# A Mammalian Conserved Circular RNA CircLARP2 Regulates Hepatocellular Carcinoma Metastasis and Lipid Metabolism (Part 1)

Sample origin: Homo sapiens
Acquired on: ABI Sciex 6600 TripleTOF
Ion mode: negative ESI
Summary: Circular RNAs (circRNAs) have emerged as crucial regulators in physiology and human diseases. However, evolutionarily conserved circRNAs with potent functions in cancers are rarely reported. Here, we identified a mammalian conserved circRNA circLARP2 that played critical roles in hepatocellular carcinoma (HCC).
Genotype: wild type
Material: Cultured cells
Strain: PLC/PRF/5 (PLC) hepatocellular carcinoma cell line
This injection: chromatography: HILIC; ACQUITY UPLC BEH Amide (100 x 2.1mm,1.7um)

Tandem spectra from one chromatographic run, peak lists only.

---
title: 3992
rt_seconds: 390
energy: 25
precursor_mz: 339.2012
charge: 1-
mass_to_charge: [80.023, 134.977, 186.929, 202.965, 209.067, 225.810, 292.312, 320.996, 334.133, 339.201]
ab: [5, 5, 5, 5, 4, 4, 4, 4, 4, 100]

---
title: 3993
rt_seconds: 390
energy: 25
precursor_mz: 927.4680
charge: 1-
mass_to_charge: [215.888, 253.220, 301.911, 327.235, 445.492, 791.492, 836.063]
ab: [60, 80, 46, 55, 40, 100, 36]

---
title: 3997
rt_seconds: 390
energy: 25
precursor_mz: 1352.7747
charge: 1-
mass_to_charge: [87.008, 100.013, 100.040, 290.089, 351.380, 375.675, 395.110, 458.016, 1189.316, 1352.773]
ab: [40, 12, 11, 100, 12, 12, 12, 11, 13, 38]

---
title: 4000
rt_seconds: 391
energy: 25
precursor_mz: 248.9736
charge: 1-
mass_to_charge: [112.985, 180.912, 180.924, 180.973, 248.974]
ab: [100, 9, 5, 3, 72]

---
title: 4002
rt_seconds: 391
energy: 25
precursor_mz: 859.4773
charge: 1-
mass_to_charge: [90.936, 253.218, 283.244, 301.952, 327.235, 435.884, 473.089, 791.489]
ab: [22, 95, 36, 42, 81, 25, 24, 100]

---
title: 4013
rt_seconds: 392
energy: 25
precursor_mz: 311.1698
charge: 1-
mass_to_charge: [146.961, 174.956, 242.945, 311.170]
ab: [9, 100, 4, 10]

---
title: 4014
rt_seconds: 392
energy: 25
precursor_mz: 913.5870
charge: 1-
mass_to_charge: [87.010, 112.985, 130.924, 246.121, 257.156, 313.773, 442.057, 605.386, 639.999, 713.511, 913.587]
ab: [7, 12, 8, 7, 19, 7, 8, 11, 8, 8, 100]

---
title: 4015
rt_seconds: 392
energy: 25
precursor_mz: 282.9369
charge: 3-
mass_to_charge: [146.961, 146.983, 152.979, 174.956, 214.948, 236.933, 279.549, 331.740]
ab: [100, 13, 18, 21, 29, 15, 13, 13]

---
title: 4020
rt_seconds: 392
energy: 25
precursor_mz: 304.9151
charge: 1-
mass_to_charge: [146.961, 174.956, 304.916]
ab: [18, 100, 3]

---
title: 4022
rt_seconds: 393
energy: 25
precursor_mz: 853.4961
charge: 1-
mass_to_charge: [112.985, 180.972, 256.828, 566.736, 583.891]
ab: [100, 16, 13, 15, 17]

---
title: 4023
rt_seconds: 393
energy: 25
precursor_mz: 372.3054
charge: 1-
mass_to_charge: [174.956, 221.792, 235.926, 279.764, 284.325, 304.917, 316.974]
ab: [100, 7, 15, 6, 5, 41, 6]

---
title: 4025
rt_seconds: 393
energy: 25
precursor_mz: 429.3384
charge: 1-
mass_to_charge: [79.065, 214.799, 301.944, 429.338]
ab: [11, 11, 13, 100]
